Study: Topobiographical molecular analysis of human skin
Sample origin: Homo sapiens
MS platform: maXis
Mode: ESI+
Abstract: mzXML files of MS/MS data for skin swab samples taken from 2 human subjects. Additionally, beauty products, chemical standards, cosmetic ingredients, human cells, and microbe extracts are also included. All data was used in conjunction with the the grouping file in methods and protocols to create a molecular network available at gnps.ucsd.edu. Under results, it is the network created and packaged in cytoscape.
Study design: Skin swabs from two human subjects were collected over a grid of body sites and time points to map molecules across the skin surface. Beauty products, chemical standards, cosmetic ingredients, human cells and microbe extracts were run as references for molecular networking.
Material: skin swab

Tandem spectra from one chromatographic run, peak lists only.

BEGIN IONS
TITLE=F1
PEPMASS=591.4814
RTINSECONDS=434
121.100 6
129.064 5
157.106 6
240.152 4
411.362 100
411.429 6
412.365 54
413.372 13
429.375 15
430.374 14
END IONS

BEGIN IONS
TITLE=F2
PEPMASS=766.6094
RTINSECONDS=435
124.116 62
133.100 87
185.162 56
453.316 56
463.242 67
495.350 64
517.945 82
601.380 64
608.108 59
762.584 100
END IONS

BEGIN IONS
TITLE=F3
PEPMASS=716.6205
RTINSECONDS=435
133.087 34
177.112 20
221.138 21
285.278 17
329.300 14
353.210 14
365.139 13
503.298 12
699.523 100
700.533 27
END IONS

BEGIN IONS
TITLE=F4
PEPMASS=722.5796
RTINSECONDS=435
133.088 90
274.168 83
331.217 83
338.977 80
365.148 87
427.277 97
459.540 90
489.354 90
701.536 97
709.802 100
END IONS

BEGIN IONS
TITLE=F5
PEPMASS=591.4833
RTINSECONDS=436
93.059 8
103.074 9
123.116 9
134.107 9
278.076 8
293.081 9
411.361 100
412.365 27
429.379 15
589.458 12
END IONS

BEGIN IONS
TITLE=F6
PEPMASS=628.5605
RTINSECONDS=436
133.085 28
177.114 18
207.792 15
221.139 14
224.138 13
285.277 17
415.252 18
611.471 100
612.475 34
613.473 20
END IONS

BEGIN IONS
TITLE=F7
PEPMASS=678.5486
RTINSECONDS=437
133.082 5
215.145 3
331.253 4
337.105 51
338.108 9
339.112 8
365.138 100
366.139 21
392.689 3
675.535 5
END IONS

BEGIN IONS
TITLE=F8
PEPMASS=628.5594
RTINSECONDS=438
133.085 26
177.113 21
221.140 15
265.169 10
285.279 21
329.301 9
415.247 19
611.472 100
612.476 54
613.478 14
END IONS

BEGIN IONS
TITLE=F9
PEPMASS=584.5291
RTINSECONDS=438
177.115 36
243.153 16
267.155 20
270.275 18
285.276 36
329.311 25
337.109 18
371.224 25
567.447 100
568.459 33
END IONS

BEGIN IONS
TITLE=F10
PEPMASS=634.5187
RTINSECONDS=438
177.111 44
257.146 40
263.172 38
297.852 44
319.234 40
351.728 40
366.128 38
621.959 38
631.177 49
631.501 100
END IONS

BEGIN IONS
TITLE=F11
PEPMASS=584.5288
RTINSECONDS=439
133.086 19
177.111 16
221.140 10
241.253 12
265.165 13
285.279 17
329.307 11
371.227 19
567.446 100
568.452 28
END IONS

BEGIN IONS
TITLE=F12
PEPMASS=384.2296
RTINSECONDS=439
115.961 27
119.980 26
141.957 43
210.109 24
272.066 100
299.146 24
300.163 32
301.151 35
302.154 35
336.190 30
END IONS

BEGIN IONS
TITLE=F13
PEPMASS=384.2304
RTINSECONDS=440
187.976 12
215.037 12
271.141 14
272.066 100
273.073 28
300.152 26
302.142 15
314.090 21
318.162 17
337.174 12
END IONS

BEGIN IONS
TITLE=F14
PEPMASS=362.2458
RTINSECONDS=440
105.033 24
163.075 100
164.079 12
176.059 6
203.068 7
204.077 8
232.074 5
233.075 8
250.085 6
299.185 5
END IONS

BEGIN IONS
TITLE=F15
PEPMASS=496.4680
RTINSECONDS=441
133.085 14
177.112 9
239.148 6
265.163 5
283.175 23
285.278 9
329.304 8
479.393 100
480.396 30
481.395 6
END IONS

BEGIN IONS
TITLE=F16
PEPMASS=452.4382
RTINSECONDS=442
117.091 9
133.086 30
141.117 6
177.112 14
197.224 16
239.148 40
285.279 16
435.368 100
436.370 39
437.367 7
END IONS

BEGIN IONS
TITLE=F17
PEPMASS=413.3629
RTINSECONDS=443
113.950 71
115.078 71
160.996 81
215.177 77
273.191 81
274.263 87
354.025 81
372.211 84
393.341 100
411.152 74
END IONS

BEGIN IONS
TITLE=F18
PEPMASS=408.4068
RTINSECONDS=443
133.087 20
177.110 8
195.123 32
196.126 7
197.226 8
285.281 20
366.134 9
391.341 100
392.345 36
393.347 16
END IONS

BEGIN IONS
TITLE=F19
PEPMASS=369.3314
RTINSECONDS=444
99.040 36
135.112 27
146.104 27
219.212 31
240.948 28
301.287 28
317.195 29
345.170 31
361.770 38
367.144 100
END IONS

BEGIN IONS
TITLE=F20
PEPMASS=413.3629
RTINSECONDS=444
120.088 51
123.011 51
127.108 57
173.009 57
189.161 54
253.179 73
280.019 51
295.264 100
390.914 54
407.804 62
END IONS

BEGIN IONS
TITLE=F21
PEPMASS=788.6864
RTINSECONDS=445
133.109 50
173.152 100
214.023 52
231.197 85
249.799 46
289.241 72
323.158 46
406.011 52
414.214 54
539.289 57
END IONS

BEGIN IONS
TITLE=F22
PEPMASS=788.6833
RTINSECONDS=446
115.110 80
173.153 92
231.198 60
267.151 40
310.236 40
337.102 100
630.527 38
771.572 63
772.581 69
773.594 46
END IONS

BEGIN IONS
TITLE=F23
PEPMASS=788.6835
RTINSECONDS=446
113.061 37
116.121 39
164.094 47
166.079 47
173.152 91
231.196 100
233.172 39
359.030 39
407.308 56
771.582 64
END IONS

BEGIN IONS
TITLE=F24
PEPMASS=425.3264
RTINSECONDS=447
95.085 81
160.994 100
187.145 100
209.156 73
231.203 92
338.033 73
349.762 81
365.125 88
382.784 85
423.180 77
END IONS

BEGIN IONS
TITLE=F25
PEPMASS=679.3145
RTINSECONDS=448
172.077 5
233.780 5
337.103 50
338.108 17
365.135 100
365.205 4
366.141 25
424.195 4
457.345 5
677.454 5
END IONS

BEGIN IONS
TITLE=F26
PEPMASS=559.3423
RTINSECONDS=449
142.937 81
177.117 92
261.112 100
277.152 67
292.724 89
311.179 67
325.198 86
372.153 72
391.282 67
464.338 67
END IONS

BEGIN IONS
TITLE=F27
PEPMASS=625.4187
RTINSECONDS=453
199.100 9
294.721 8
331.228 10
334.893 8
458.363 9
545.399 100
546.400 63
546.492 9
547.410 13
609.413 11
END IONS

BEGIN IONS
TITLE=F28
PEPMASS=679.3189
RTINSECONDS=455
102.069 5
165.094 5
192.225 5
337.105 56
338.109 11
365.137 100
366.139 34
367.140 9
373.174 5
618.043 5
END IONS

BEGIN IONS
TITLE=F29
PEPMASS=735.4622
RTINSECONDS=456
210.114 21
212.082 18
261.186 21
271.147 19
341.287 21
615.446 100
616.441 68
635.447 25
648.437 25
676.030 21
END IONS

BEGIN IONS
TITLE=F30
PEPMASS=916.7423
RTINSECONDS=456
309.279 29
321.923 40
339.940 28
341.938 38
433.945 28
453.944 24
657.969 25
677.976 67
691.381 23
789.991 100
END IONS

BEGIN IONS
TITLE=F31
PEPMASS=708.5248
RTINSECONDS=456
170.103 6
243.094 7
306.148 6
365.134 100
366.142 12
395.309 6
612.484 10
628.500 31
629.499 9
669.413 6
END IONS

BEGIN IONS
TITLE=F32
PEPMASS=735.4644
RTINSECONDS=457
239.085 27
283.116 23
287.147 23
299.729 16
365.137 16
615.446 100
616.448 54
634.451 25
635.461 20
655.492 17
END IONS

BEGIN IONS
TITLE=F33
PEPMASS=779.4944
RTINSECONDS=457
115.074 24
195.064 24
284.700 30
309.121 31
659.475 100
660.475 97
677.480 27
678.484 50
679.492 51
700.525 26
END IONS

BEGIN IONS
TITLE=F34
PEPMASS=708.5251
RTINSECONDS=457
203.047 9
259.210 11
267.177 10
273.099 13
365.136 100
366.140 33
628.501 51
629.505 32
630.494 12
633.451 21
END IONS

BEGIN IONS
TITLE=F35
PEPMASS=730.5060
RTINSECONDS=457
139.075 6
315.229 6
353.206 7
452.872 6
615.444 15
633.456 100
634.456 56
635.455 7
636.454 8
670.350 6
END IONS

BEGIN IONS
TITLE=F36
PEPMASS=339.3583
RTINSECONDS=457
157.985 3
163.077 3
164.158 3
174.979 3
257.251 5
294.222 3
303.174 3
303.236 4
331.222 3
337.104 100
END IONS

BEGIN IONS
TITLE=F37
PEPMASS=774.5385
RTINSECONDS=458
117.090 7
233.085 9
234.071 7
345.247 8
371.148 7
620.467 7
674.531 8
677.481 100
678.480 49
679.488 10
END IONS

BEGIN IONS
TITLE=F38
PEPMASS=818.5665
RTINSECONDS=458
175.129 7
270.234 8
289.132 8
413.368 8
626.867 9
711.317 8
721.507 100
722.505 51
723.515 12
803.501 8
END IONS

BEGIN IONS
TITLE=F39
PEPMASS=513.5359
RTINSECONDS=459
125.132 8
165.165 13
239.235 100
240.244 13
257.247 69
258.249 38
275.253 21
371.259 11
493.419 13
510.446 9
END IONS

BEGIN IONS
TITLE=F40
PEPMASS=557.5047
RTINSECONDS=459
221.153 8
258.254 6
283.176 7
301.210 100
302.214 33
335.202 6
337.193 6
349.765 6
473.933 9
538.444 7
END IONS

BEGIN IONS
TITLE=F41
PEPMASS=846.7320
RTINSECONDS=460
115.109 57
119.097 39
173.155 100
231.191 80
289.236 43
313.204 63
465.339 39
551.435 41
787.508 36
844.138 34
END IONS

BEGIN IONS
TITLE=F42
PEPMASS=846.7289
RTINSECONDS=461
115.107 78
173.155 82
174.152 59
175.132 59
231.195 100
232.195 53
289.236 94
347.283 55
371.191 53
830.626 69
END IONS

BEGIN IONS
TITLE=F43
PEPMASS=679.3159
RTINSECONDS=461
132.088 4
135.020 5
182.977 4
206.827 4
255.170 5
257.819 5
337.106 49
338.102 14
365.135 100
366.138 30
END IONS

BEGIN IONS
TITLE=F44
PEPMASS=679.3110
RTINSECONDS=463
117.094 4
131.071 4
157.121 4
261.266 4
269.842 4
337.106 55
338.109 10
365.135 100
366.141 12
367.146 6
END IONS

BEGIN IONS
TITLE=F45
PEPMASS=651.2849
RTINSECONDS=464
133.091 5
160.974 4
173.096 5
227.919 5
309.281 15
337.106 100
338.104 34
339.109 7
467.205 5
635.477 6
END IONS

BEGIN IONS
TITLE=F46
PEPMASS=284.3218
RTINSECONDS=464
111.115 28
114.093 23
121.100 34
125.090 31
135.121 23
191.182 42
209.189 30
247.241 100
265.255 34
274.171 23
END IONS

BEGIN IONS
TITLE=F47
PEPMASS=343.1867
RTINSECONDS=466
91.866 7
105.033 20
147.082 6
163.076 100
164.077 15
187.006 11
215.182 7
229.073 6
339.223 11
341.282 12
END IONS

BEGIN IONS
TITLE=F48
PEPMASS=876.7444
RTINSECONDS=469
124.082 72
175.097 69
217.030 69
283.172 72
313.318 75
543.382 78
551.276 100
859.637 91
860.624 78
861.654 81
END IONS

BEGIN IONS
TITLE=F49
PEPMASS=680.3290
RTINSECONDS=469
138.094 4
173.132 5
337.104 54
338.104 14
339.109 5
365.135 100
366.139 41
367.145 12
368.135 5
603.429 5
END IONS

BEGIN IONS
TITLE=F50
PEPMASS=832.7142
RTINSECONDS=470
323.143 37
353.217 40
357.338 35
378.103 35
437.081 40
537.300 38
591.377 69
815.609 100
816.621 68
830.657 37
END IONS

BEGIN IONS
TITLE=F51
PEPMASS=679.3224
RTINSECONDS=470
337.103 52
338.108 7
339.109 4
347.260 4
365.135 100
366.137 25
367.133 7
561.062 5
653.454 4
665.376 4
END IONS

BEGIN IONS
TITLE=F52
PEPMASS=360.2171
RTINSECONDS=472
91.056 4
95.091 3
105.033 30
106.035 4
156.823 3
163.075 100
164.080 16
203.186 4
267.265 4
345.225 3
END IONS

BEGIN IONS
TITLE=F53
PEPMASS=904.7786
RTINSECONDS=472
115.113 94
118.097 47
173.152 96
190.007 45
231.193 89
243.941 47
365.125 55
646.388 60
887.692 100
888.677 60
END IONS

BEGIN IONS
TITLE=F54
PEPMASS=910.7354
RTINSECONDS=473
166.125 62
283.882 68
307.113 68
355.073 65
434.317 56
465.256 76
514.316 53
573.295 56
841.633 56
906.699 100
END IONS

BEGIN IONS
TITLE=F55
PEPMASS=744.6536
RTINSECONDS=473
111.118 25
133.082 33
265.165 31
337.106 30
338.104 36
358.337 41
415.270 27
727.559 100
728.563 53
742.516 27
END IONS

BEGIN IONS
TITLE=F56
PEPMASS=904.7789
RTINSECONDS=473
173.155 100
215.171 29
253.179 29
289.241 34
326.009 29
356.082 29
358.231 29
405.328 29
425.310 29
436.038 30
END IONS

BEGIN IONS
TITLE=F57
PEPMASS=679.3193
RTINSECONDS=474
99.889 5
185.013 5
254.139 6
337.104 44
338.110 10
365.136 100
366.137 17
371.777 5
486.276 6
582.989 6
END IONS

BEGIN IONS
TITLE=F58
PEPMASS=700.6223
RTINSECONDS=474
105.037 29
133.087 59
187.992 29
221.137 35
265.173 29
459.280 30
526.341 30
683.536 100
684.493 31
684.538 93
END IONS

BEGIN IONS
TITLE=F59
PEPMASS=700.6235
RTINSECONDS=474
133.085 15
163.082 10
177.110 12
192.981 9
309.190 9
313.309 18
342.721 8
357.332 19
683.531 100
684.528 49
END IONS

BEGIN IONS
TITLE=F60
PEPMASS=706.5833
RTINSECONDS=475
118.092 9
188.101 11
249.152 9
365.136 100
366.140 23
377.322 9
395.203 10
557.385 10
702.564 19
703.574 13
END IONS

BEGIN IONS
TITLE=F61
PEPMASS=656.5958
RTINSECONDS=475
101.095 12
133.089 25
221.145 20
249.212 12
309.194 17
339.116 20
623.577 15
639.504 100
640.500 25
641.535 15
END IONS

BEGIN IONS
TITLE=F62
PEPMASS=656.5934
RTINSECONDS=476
133.087 28
221.138 9
313.309 14
337.103 10
338.104 12
357.334 15
415.253 8
639.503 100
640.504 32
641.513 9
END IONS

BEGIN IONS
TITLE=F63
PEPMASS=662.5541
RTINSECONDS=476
124.082 35
221.135 37
239.201 38
248.061 37
271.140 35
309.209 49
327.228 100
337.098 52
338.099 45
365.178 38
END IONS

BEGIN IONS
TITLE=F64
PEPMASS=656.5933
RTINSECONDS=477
133.086 10
177.105 10
339.116 9
347.222 10
357.339 14
365.233 7
415.250 21
639.502 100
640.503 36
641.508 10
END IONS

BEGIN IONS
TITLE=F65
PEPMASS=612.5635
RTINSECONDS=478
133.085 24
177.111 37
221.138 12
313.309 17
357.337 11
358.339 9
371.227 23
595.478 100
596.482 64
597.483 14
END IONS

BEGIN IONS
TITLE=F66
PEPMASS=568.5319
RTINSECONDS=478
117.096 7
133.087 14
177.109 9
261.125 9
327.201 43
357.333 8
507.422 8
551.452 100
552.454 30
553.454 15
END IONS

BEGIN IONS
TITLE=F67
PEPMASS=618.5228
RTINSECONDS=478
109.104 63
109.135 63
149.100 55
269.225 53
296.156 55
296.194 57
309.137 57
365.144 63
492.800 63
616.571 100
END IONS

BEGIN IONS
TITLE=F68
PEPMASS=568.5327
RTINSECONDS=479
133.085 16
177.113 17
221.137 13
225.256 9
313.310 5
327.203 19
357.337 8
551.452 100
552.454 41
553.454 7
END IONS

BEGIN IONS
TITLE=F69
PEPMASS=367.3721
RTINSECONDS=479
105.072 4
133.098 8
141.115 6
159.112 6
170.809 4
173.133 4
193.198 4
273.265 5
298.158 5
365.135 100
END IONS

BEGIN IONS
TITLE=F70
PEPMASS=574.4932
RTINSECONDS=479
220.013 29
261.107 42
283.166 28
302.136 28
337.103 100
338.107 37
454.723 28
528.995 28
571.196 33
572.542 31
END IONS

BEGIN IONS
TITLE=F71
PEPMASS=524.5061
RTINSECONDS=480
133.085 18
177.110 11
283.173 21
284.179 5
313.309 12
357.334 5
507.425 100
508.430 22
509.430 11
521.222 5
END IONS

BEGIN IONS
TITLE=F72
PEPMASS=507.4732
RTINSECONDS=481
105.063 10
133.081 11
161.092 12
177.110 9
251.231 11
283.172 19
284.177 16
427.339 100
428.343 49
429.919 9
END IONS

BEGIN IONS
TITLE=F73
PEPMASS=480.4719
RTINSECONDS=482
133.085 18
177.112 10
221.137 6
239.153 24
269.282 5
313.309 8
419.378 4
463.399 100
464.402 35
465.404 5
END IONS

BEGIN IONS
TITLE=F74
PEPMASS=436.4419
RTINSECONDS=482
107.070 5
133.087 18
177.114 6
178.110 6
195.124 32
196.127 8
313.311 6
314.309 6
419.373 100
420.376 32
END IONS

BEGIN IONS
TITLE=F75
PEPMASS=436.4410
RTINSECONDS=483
117.092 4
133.085 16
177.113 11
195.122 50
225.260 7
285.276 5
313.309 10
419.373 100
420.373 47
421.382 6
END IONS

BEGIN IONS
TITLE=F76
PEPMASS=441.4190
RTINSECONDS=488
96.087 72
119.083 72
125.130 78
137.142 75
147.115 100
175.152 75
178.989 72
213.160 72
277.112 72
405.074 75
END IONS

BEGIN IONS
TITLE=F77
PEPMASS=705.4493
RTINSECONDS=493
327.141 9
329.266 9
337.107 10
365.136 100
366.135 14
367.133 11
385.800 9
585.435 33
611.530 9
703.549 8
END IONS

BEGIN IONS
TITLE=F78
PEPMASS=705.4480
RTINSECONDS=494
163.079 14
239.086 15
265.099 14
310.131 15
365.135 50
366.139 51
585.436 100
586.435 53
604.454 21
605.440 16
END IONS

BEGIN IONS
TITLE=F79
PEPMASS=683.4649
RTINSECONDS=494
337.101 9
365.139 10
366.141 16
367.136 7
559.415 15
600.499 7
603.445 100
604.445 74
605.449 17
681.549 9
END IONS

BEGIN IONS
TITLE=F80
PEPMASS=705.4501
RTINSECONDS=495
239.088 34
365.136 96
366.142 39
585.431 100
586.438 47
587.441 28
601.426 25
604.441 27
605.459 21
626.522 24
END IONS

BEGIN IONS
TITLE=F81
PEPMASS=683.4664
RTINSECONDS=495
321.095 7
338.108 11
365.137 13
366.138 16
367.146 8
559.427 8
600.487 10
603.446 100
604.447 40
605.447 13
END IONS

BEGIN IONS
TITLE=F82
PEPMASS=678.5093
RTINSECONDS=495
337.104 43
338.108 8
365.135 100
366.136 43
367.135 6
581.459 9
582.470 6
598.490 37
599.493 23
603.441 6
END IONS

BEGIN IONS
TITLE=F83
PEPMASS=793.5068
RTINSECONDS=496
157.120 19
341.232 16
405.275 18
548.330 19
626.360 17
629.458 34
673.489 100
674.487 24
693.502 36
705.383 19
END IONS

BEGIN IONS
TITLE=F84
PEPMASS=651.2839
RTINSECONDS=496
179.013 5
191.061 8
255.230 8
331.250 5
337.104 100
338.108 23
339.116 11
365.136 5
413.029 6
441.737 5
END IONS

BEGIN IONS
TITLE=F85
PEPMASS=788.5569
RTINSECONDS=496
117.088 8
135.115 9
309.274 8
311.228 9
673.488 13
673.499 13
687.551 9
691.498 100
692.501 37
693.508 13
END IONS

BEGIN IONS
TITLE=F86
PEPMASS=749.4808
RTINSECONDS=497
173.154 46
337.119 27
365.135 27
586.460 27
629.459 100
630.457 72
648.476 34
649.475 23
661.351 22
746.681 29
END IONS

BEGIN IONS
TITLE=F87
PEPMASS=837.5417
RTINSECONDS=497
133.084 27
269.244 23
449.320 29
717.510 100
718.506 24
736.521 59
738.550 44
749.358 31
757.559 40
810.296 24
END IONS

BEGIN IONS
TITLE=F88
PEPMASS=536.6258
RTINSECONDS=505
85.087 49
99.040 56
239.225 51
297.259 49
337.107 100
340.758 53
354.317 49
368.022 56
503.405 51
520.498 53
END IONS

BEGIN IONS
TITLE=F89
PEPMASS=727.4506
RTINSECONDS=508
133.100 5
247.019 6
265.111 5
309.277 6
337.105 100
338.109 22
339.111 12
399.221 5
447.388 6
724.577 8
END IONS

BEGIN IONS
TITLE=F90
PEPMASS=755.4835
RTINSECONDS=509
133.088 7
177.108 8
188.107 10
233.174 10
301.232 9
306.204 8
365.138 100
366.138 35
533.027 8
752.586 12
END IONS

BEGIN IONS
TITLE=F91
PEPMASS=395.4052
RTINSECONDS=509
133.100 71
134.101 47
145.102 97
147.118 100
157.102 55
159.117 93
201.165 49
255.208 48
275.269 56
289.292 51
END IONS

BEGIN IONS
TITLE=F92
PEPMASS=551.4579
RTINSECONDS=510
117.089 30
295.225 35
539.911 30
540.413 50
540.915 27
542.386 29
542.888 45
548.425 100
548.924 64
549.427 28
END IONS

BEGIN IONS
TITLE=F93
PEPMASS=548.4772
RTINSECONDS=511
173.153 25
231.192 23
270.720 16
327.763 17
337.109 23
539.911 100
540.417 37
540.916 40
542.391 55
542.895 21
END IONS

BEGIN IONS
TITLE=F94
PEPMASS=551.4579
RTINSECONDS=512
173.150 49
233.177 20
301.219 21
539.909 50
540.415 44
542.393 39
543.388 27
548.428 54
548.932 100
549.423 19
END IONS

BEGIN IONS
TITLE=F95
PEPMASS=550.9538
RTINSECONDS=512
173.153 32
270.221 35
539.911 100
540.418 84
542.386 74
542.885 42
548.429 96
548.502 43
548.924 76
549.427 43
END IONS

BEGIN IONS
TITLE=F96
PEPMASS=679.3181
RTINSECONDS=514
133.091 5
283.261 18
337.104 58
338.106 18
365.136 100
366.139 30
367.143 7
393.473 5
438.204 5
591.483 5
END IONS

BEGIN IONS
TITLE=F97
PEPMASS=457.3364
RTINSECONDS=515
95.052 48
141.113 100
149.097 50
219.179 50
291.110 48
301.228 56
347.177 64
437.338 50
455.200 66
455.333 58
END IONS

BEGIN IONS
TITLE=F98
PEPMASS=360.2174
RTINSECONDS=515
105.034 28
106.037 6
162.846 4
163.075 100
164.078 10
166.084 3
184.117 3
226.947 3
307.200 3
END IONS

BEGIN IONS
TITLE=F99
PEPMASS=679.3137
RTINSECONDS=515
277.215 5
280.242 5
283.261 16
337.103 45
338.102 17
365.136 100
366.137 23
367.142 6
591.468 7
676.596 7
END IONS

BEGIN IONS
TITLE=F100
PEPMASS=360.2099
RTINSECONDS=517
105.032 32
106.037 4
107.967 3
163.075 100
164.078 12
END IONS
